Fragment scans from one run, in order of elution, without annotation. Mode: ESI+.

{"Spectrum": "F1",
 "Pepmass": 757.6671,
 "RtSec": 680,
 "mz_array": [256.815, 258.817, 370.738, 376.728, 430.693, 432.690, 434.688, 486.654, 492.650, 543.651],
 "intensity_array": [5210, 3938, 4749, 5830, 10000, 3667, 4827, 5137, 4827, 3706]}

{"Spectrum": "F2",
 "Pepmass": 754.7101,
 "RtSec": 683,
 "mz_array": [254.822, 256.816, 350.939, 372.738, 376.728, 430.697, 432.693, 434.693, 488.656, 490.652],
 "intensity_array": [2098, 4617, 2222, 3950, 2888, 7705, 10000, 4124, 5654, 6025]}

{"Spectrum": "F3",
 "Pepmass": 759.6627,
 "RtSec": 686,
 "mz_array": [314.772, 372.735, 374.733, 434.690, 488.656, 490.654, 492.651, 544.608, 546.612, 548.610],
 "intensity_array": [4526, 3955, 4871, 4211, 5962, 10000, 5386, 5615, 7651, 5474]}

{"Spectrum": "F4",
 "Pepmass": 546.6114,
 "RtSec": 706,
 "mz_array": [123.033, 198.856, 206.888, 254.820, 256.818, 258.817, 314.770, 402.184, 419.175, 442.305],
 "intensity_array": [3662, 4316, 3606, 4099, 10000, 6118, 4480, 3770, 3989, 3879]}

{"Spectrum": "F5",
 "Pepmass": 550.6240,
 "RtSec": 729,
 "mz_array": [103.999, 124.074, 196.853, 200.969, 211.879, 256.820, 374.754, 533.507, 547.998, 550.627],
 "intensity_array": [721, 773, 905, 812, 839, 957, 734, 800, 865, 10000]}

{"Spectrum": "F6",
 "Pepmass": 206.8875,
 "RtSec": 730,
 "mz_array": [123.090, 124.075, 147.083, 148.076, 150.056, 164.113, 167.093, 168.071, 174.061, 175.101],
 "intensity_array": [1062, 1284, 1489, 2172, 10000, 1172, 1284, 1094, 967, 967]}

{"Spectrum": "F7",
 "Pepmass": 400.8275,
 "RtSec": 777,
 "mz_array": [80.933, 138.899, 198.870, 208.879, 212.085, 216.915, 256.101, 399.205, 399.270, 399.311],
 "intensity_array": [3315, 1898, 2112, 2646, 1765, 2646, 1604, 4680, 3530, 10000]}

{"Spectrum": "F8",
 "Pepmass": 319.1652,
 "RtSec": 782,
 "mz_array": [104.983, 124.073, 213.106, 214.110, 237.112, 238.105, 261.116, 262.150, 317.152, 319.166],
 "intensity_array": [1277, 1816, 6152, 2627, 1798, 1313, 1205, 1169, 1475, 10000]}

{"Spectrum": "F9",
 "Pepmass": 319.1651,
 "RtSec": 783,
 "mz_array": [80.935, 107.054, 182.072, 213.108, 237.107, 261.101, 264.993, 278.140, 279.141, 319.165],
 "intensity_array": [875, 792, 792, 1979, 3992, 1259, 959, 1343, 1379, 10000]}

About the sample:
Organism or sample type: Porites
Mass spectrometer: maXis
Study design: Coral (Porites) samples were collected to allow 3D visualization of the coral metabolome.
Sample: material: coral tissue
Dataset: 3D Coral Metabolomics
